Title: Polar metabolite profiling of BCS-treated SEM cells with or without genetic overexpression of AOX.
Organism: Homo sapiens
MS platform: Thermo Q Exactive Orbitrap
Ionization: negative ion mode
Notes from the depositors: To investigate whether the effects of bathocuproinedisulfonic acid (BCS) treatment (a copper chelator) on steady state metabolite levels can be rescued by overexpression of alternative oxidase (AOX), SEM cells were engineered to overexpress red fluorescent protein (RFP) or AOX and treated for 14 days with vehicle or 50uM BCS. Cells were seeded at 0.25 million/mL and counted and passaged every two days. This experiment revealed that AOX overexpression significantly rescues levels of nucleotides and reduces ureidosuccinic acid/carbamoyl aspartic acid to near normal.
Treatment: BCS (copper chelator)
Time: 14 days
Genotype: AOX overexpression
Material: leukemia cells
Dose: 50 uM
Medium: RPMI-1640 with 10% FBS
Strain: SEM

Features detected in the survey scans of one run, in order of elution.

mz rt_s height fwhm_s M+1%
415.873 785 9.6e4 20 -
420.873 785 8.5e4 17 -
271.472 785 8.0e4 17 30
414.888 785 6.1e4 17 -
521.983 786 5.4e5 17 -
543.951 786 2.7e5 19 24
240.871 786 9.9e5 25 -
89.024 786 6.9e5 23 -
237.871 786 6.5e5 22 -
238.870 786 6.4e5 28 -
234.872 786 5.7e5 25 -
242.873 786 3.8e5 25 -
239.871 786 3.6e5 25 -
229.959 786 2.5e5 22 -
156.895 786 2.1e5 33 -
421.872 786 1.8e5 19 14
419.871 786 1.4e5 19 -
579.028 786 1.3e5 11 -
178.992 786 6.5e4 152 -
349.041 787 4.6e5 15 13
496.849 789 9.4e4 20 -
316.847 789 7.6e4 29 -
522.986 789 7.1e4 17 -
315.848 789 7.0e4 25 -
189.004 789 1.3e6 12 7
164.895 789 1.3e5 42 -
142.999 789 8.9e4 152 -
318.848 791 1.2e5 28 -
312.848 791 6.3e4 26 -
347.026 792 4.2e5 16 15
208.976 792 7.5e4 12 -
173.082 796 7.2e4 320 -
187.966 797 7.7e4 12 -
89.024 799 6.9e5 8 -
111.009 799 5.4e5 26 -
117.019 799 4.9e5 36 6
112.988 799 1.9e5 17 -
215.997 799 1.0e5 19 -
337.041 804 5.6e4 12 -
112.988 809 1.8e5 5 -
89.024 813 6.3e5 17 -
231.948 813 1.4e5 14 -
175.033 813 6.5e4 101 -
351.057 814 6.4e4 6 -
175.018 814 5.6e4 20 -
153.112 820 1.4e5 22 -
345.058 822 1.7e5 11 -
111.009 825 6.1e5 22 -
117.019 825 4.8e5 73 -
447.942 825 2.1e5 8 12
112.988 825 2.0e5 9 -
229.976 825 1.4e5 70 -
237.124 825 1.3e5 319 -
445.941 825 1.3e5 9 -
367.052 825 1.2e5 15 13
444.943 825 1.2e5 9 -
441.943 825 1.2e5 9 13
93.001 825 7.1e4 320 -
185.987 825 6.0e4 95 -
175.017 825 5.7e4 15 -
342.044 826 6.9e5 11 -
685.100 826 8.8e4 9 32
240.051 827 5.8e5 9 10
75.009 827 5.6e5 11 -
110.025 827 4.2e5 428 -
364.027 827 2.2e5 11 9
216.051 827 1.6e5 11 -
159.527 827 1.4e5 12 -
502.013 827 1.3e5 8 20
446.943 827 9.8e4 9 -
146.046 827 6.9e4 17 -
172.062 827 5.7e4 11 -
663.116 828 1.7e5 8 26
358.018 828 7.9e4 11 -
424.036 828 1.4e5 10 17
289.020 828 8.4e4 11 -
343.048 828 8.1e4 11 -
386.009 830 5.9e4 14 -
516.966 830 5.8e4 17 -
112.988 831 1.6e5 6 -
112.988 836 2.0e5 12 -
195.086 850 2.4e5 22 -
178.060 850 9.7e4 18 -
369.198 850 9.7e4 14 -
235.079 850 7.5e4 22 -
347.026 851 2.9e5 16 -
111.009 851 5.0e5 45 -
131.082 851 3.9e5 18 -
183.113 853 1.3e6 18 -
379.206 853 1.0e5 14 -
138.093 854 1.7e5 22 -
205.094 854 1.5e5 20 -
182.109 856 5.9e4 22 -
198.954 859 7.9e4 289 -
89.024 862 6.9e5 40 3
105.019 864 3.4e5 110 -
442.932 864 6.1e4 18 -
272.883 866 1.3e5 32 -
194.906 867 4.7e5 48 -
116.928 868 3.7e5 36 -
112.988 870 1.7e5 9 -
195.906 871 7.7e4 48 -
254.981 875 4.1e5 12 7
298.914 876 5.5e4 174 -
213.999 878 1.7e5 162 -
112.988 878 1.4e5 9 -
166.054 881 2.1e5 328 -
75.009 885 4.3e5 25 -
519.049 885 6.7e4 16 -
281.248 887 2.6e5 3 18
279.233 887 8.8e4 3 -
89.024 889 6.9e5 19 -
112.988 889 1.7e5 9 -
254.981 906 1.0e5 12 -
111.009 907 4.2e5 6 -
75.009 907 4.1e5 6 -
112.988 907 1.5e5 5 -
112.988 912 1.2e5 6 -
135.945 913 1.0e5 291 -
111.009 915 4.6e5 6 -
238.892 917 1.2e5 15 -
213.981 918 3.3e5 28 -
168.984 918 9.3e4 20 -
426.956 921 1.4e5 5 -
378.988 921 2.5e5 15 16
167.976 921 8.7e4 17 -
366.970 921 8.2e4 17 17
432.942 922 9.7e4 17 -
258.921 923 1.1e5 266 -
212.973 923 8.7e4 17 -
322.980 923 6.7e4 20 10
75.009 926 4.3e5 6 -
111.009 927 4.5e5 8 -
112.988 927 1.5e5 14 -
93.019 927 6.2e4 8 -
89.024 929 6.6e5 16 -
75.009 930 4.1e5 16 -
426.955 932 9.3e4 3 -
444.947 934 1.1e5 19 20
141.002 937 1.2e5 16 -
335.008 939 8.2e4 17 9
112.988 940 1.3e5 6 -
351.003 949 6.6e4 16 -
232.925 952 1.1e5 149 -
271.987 952 9.7e4 12 -
147.030 954 4.3e5 112 -
406.902 954 1.1e5 135 -
89.024 955 6.4e5 19 -
75.009 955 3.8e5 14 -
112.988 955 1.4e5 19 -
389.475 955 7.1e4 11 31
156.943 962 6.6e4 216 -
112.988 966 1.8e5 9 -
105.019 969 3.1e5 11 -
154.947 969 1.9e5 230 -
363.977 969 1.7e5 17 -
111.009 971 4.7e5 31 -
105.019 974 3.4e5 31 -
89.024 976 6.4e5 30 -
129.092 977 2.4e5 44 -
99.009 979 3.4e5 128 4
112.988 979 1.3e5 9 -
173.957 982 6.0e4 224 -
172.958 983 5.5e5 230 -
75.009 983 3.6e5 12 -
111.009 987 4.4e5 9 -
111.009 996 4.4e5 8 -
90.971 997 8.6e4 315 -
328.925 999 1.6e5 176 -
314.886 1001 8.0e4 145 -
112.988 1004 1.2e5 12 -
93.019 1004 6.5e4 84 -
401.960 1004 5.7e4 16 -
250.947 1007 1.3e5 138 -
111.009 1012 4.5e5 6 -
180.958 1019 6.0e4 187 -
112.988 1021 1.5e5 9 -
89.024 1022 6.8e5 28 -
111.009 1022 4.4e5 14 -
75.009 1022 3.7e5 23 -
75.009 1029 3.4e5 8 -
111.009 1035 4.4e5 6 -
128.035 1035 3.3e5 151 -
112.988 1035 1.3e5 6 -
134.046 1043 6.7e4 270 -
89.024 1044 6.9e5 16 -
111.009 1044 5.0e5 11 -
105.019 1044 3.7e5 77 -
75.009 1044 3.3e5 20 -
172.970 1046 1.1e5 94 -
254.919 1047 7.6e4 78 -
354.879 1047 5.6e4 61 -
335.017 1049 8.2e4 70 -
396.960 1052 1.0e5 30 -
154.960 1052 6.8e4 114 -
394.965 1055 1.1e6 34 16
75.009 1055 3.1e5 6 -
112.988 1057 9.8e4 8 -
204.913 1057 8.1e4 81 -
111.009 1058 4.3e5 80 -
89.024 1062 6.9e5 14 -
94.993 1062 2.3e5 103 -
114.020 1065 8.2e4 323 -
75.009 1068 3.3e5 82 -
144.975 1068 2.5e5 6 -
89.024 1069 6.3e5 49 -
127.003 1071 1.8e5 16 -
438.929 1071 7.2e4 7 -
93.019 1071 6.1e4 28 -
200.957 1072 1.2e5 8 -
895.707 1072 9.6e4 6 -
966.017 1072 9.2e4 6 -
201.113 1072 6.0e4 320 -
138.014 1072 5.8e4 137 -
88.040 1072 5.7e4 149 -
115.003 1074 1.0e5 6 -
163.015 1074 9.6e4 6 -
86.025 1074 8.2e4 175 -
100.040 1074 7.5e4 324 -
222.915 1074 6.3e4 9 -
138.020 1075 1.0e6 53 -
122.962 1075 1.8e5 9 -
188.948 1075 1.6e5 6 -
418.865 1075 6.8e4 3 -
188.930 1077 2.7e5 9 -
98.025 1077 1.2e5 329 -
120.972 1077 1.2e5 15 -
460.824 1077 1.1e5 10 -
600.816 1077 8.6e4 6 -
489.852 1077 7.0e4 6 -
76.200 1077 6.8e4 7 -
384.875 1077 6.3e4 4 -
79.865 1078 1.9e5 9 -
311.938 1078 1.4e5 8 -
74.962 1078 9.8e4 9 -
282.940 1079 7.4e4 10 -
246.898 1080 8.4e5 18 -
392.855 1080 4.4e5 19 -
124.001 1080 3.0e5 10 -
162.966 1080 3.0e5 9 -
182.923 1080 2.7e5 23 -
394.852 1080 2.4e5 7 -
82.086 1080 1.2e5 15 -
84.991 1080 1.1e5 22 -
608.789 1080 1.1e5 8 -
141.017 1080 1.0e5 7 -
138.999 1080 1.0e5 7 -
661.774 1080 1.0e5 16 -
458.910 1080 9.6e4 6 -
408.857 1080 8.7e4 6 -
241.217 1080 8.1e4 7 -
526.827 1081 8.6e5 16 6
286.890 1081 6.1e5 21 -
696.774 1081 2.6e5 16 -
654.792 1081 2.1e5 16 -
403.878 1081 1.3e5 18 -
483.873 1081 1.2e5 19 -
648.120 1081 9.7e4 16 -
590.813 1081 7.0e4 6 -
441.863 1081 1.2e6 22 -
164.978 1081 8.9e5 32 -
362.891 1081 7.7e5 22 -
180.926 1081 6.8e5 25 -
269.958 1081 6.6e5 26 -
122.970 1081 5.9e5 6 -
898.210 1081 3.6e5 13 -
288.887 1081 3.0e5 15 -
458.826 1081 2.9e5 19 -
408.883 1081 2.6e5 15 -
99.006 1081 2.5e5 26 -
580.313 1081 2.1e5 15 67
156.955 1081 1.8e5 19 -
165.973 1081 1.7e5 9 -
162.905 1081 1.5e5 13 -
646.791 1081 1.3e5 19 -
284.958 1081 1.3e5 13 -
661.450 1081 9.6e4 10 -
298.047 1081 9.5e4 3 -
335.059 1081 9.2e4 9 -
272.946 1081 7.1e4 10 -
352.862 1082 4.7e5 21 -
468.855 1082 4.5e5 22 -
588.835 1082 3.8e5 21 -
400.923 1082 2.0e5 22 -
294.938 1082 1.9e5 25 -
400.825 1082 1.8e5 22 -
294.876 1082 1.8e5 19 -
334.938 1082 1.7e5 25 -
498.818 1082 1.7e5 19 -
82.975 1083 9.3e5 26 -
873.383 1083 6.6e5 13 -
484.849 1083 5.9e5 22 -
480.852 1083 5.5e5 23 -
895.372 1083 4.9e5 18 -
739.761 1083 3.9e5 18 -
845.229 1083 3.6e5 15 63
203.986 1083 3.5e5 28 -
295.405 1083 3.4e5 15 -
294.921 1083 3.3e5 26 -
400.895 1083 3.2e5 22 -
567.831 1083 3.1e5 12 -
188.948 1083 2.8e5 12 -
825.396 1083 2.6e5 7 -
878.214 1083 2.6e5 18 72
79.865 1083 2.5e5 6 -
354.859 1083 2.4e5 11 -
237.932 1083 2.0e5 14 -
220.918 1083 2.0e5 12 -
812.747 1083 2.0e5 15 -
103.413 1083 1.9e5 10 -
641.778 1083 1.4e5 4 -
70.313 1083 1.3e5 16 -
129.030 1083 1.2e5 339 -
294.770 1083 9.6e4 21 -
93.861 1083 9.6e4 9 -
87.974 1083 9.2e4 9 -
100.219 1083 9.1e4 26 -
500.815 1083 8.5e4 10 -
312.939 1083 6.1e4 3 -
683.443 1084 4.0e5 15 -
309.951 1084 3.9e5 25 -
614.304 1084 9.0e4 7 -
667.284 1084 5.9e4 10 -
482.871 1084 1.4e6 22 -
897.708 1084 1.3e6 19 -
758.758 1084 1.3e6 21 25
877.712 1084 1.2e6 18 -
202.952 1084 1.2e6 28 -
96.988 1084 1.1e6 31 -
256.926 1084 1.1e6 26 -
144.975 1084 1.1e6 34 -
277.924 1084 7.7e5 16 -
719.265 1084 7.4e5 18 -
522.862 1084 6.7e5 22 -
789.408 1084 6.6e5 19 -
402.884 1084 6.5e5 21 -
970.688 1084 6.3e5 19 -
164.964 1084 6.1e5 29 -
772.249 1084 4.9e5 19 76
123.971 1084 4.0e5 31 -
171.960 1084 3.9e5 28 -
343.897 1084 3.1e5 16 -
726.779 1084 2.8e5 16 -
673.799 1084 2.8e5 12 -
246.942 1084 2.1e5 16 -
706.783 1084 2.0e5 13 -
779.762 1084 2.0e5 18 -
832.743 1084 1.8e5 6 -
372.894 1084 1.7e5 22 -
191.950 1084 1.6e5 9 -
136.983 1084 1.5e5 26 -
363.886 1084 1.5e5 19 -
315.401 1084 1.4e5 18 -
73.978 1084 1.3e5 12 -
378.885 1084 9.3e4 10 -
390.923 1084 9.3e4 9 -
310.877 1084 9.0e4 6 -
72.535 1084 8.0e4 9 -
392.937 1084 8.0e4 17 -
222.915 1084 7.5e4 8 -
352.945 1084 6.8e4 6 -
697.108 1084 6.3e4 10 -
453.850 1085 1.2e6 20 -
296.920 1085 8.1e5 23 -
633.296 1085 5.7e5 16 -
574.820 1085 1.3e5 22 -
694.805 1085 1.0e5 13 -
400.655 1085 7.5e4 19 -
314.900 1085 1.3e6 23 -
442.864 1085 6.3e5 23 -
950.692 1085 6.2e5 19 -
754.087 1085 5.9e5 13 -
983.677 1085 5.1e5 16 -
767.418 1085 4.8e5 18 -
792.245 1085 4.5e5 19 -
91.639 1085 4.1e5 19 -
124.972 1085 2.9e5 32 -
248.895 1085 2.6e5 15 -
754.422 1085 2.5e5 7 -
789.741 1085 2.4e5 16 -
134.973 1085 2.0e5 31 -
271.945 1085 1.8e5 9 -
185.976 1085 1.7e5 26 -
91.638 1085 1.7e5 22 -
242.947 1085 1.7e5 16 -
720.769 1085 1.6e5 18 -
138.999 1085 1.3e5 16 -
527.330 1085 1.1e5 8 -
73.727 1085 9.4e4 26 -
449.861 1085 9.1e4 18 -
83.726 1085 8.7e4 23 -
412.886 1085 8.3e4 15 -
293.919 1085 6.4e4 16 -
560.317 1087 4.7e5 18 65
454.351 1087 2.0e5 16 -
684.111 1087 7.5e4 7 -
368.384 1087 1.3e6 19 52
908.710 1087 1.0e6 18 -
272.921 1087 9.5e5 12 -
348.888 1087 8.4e5 19 -
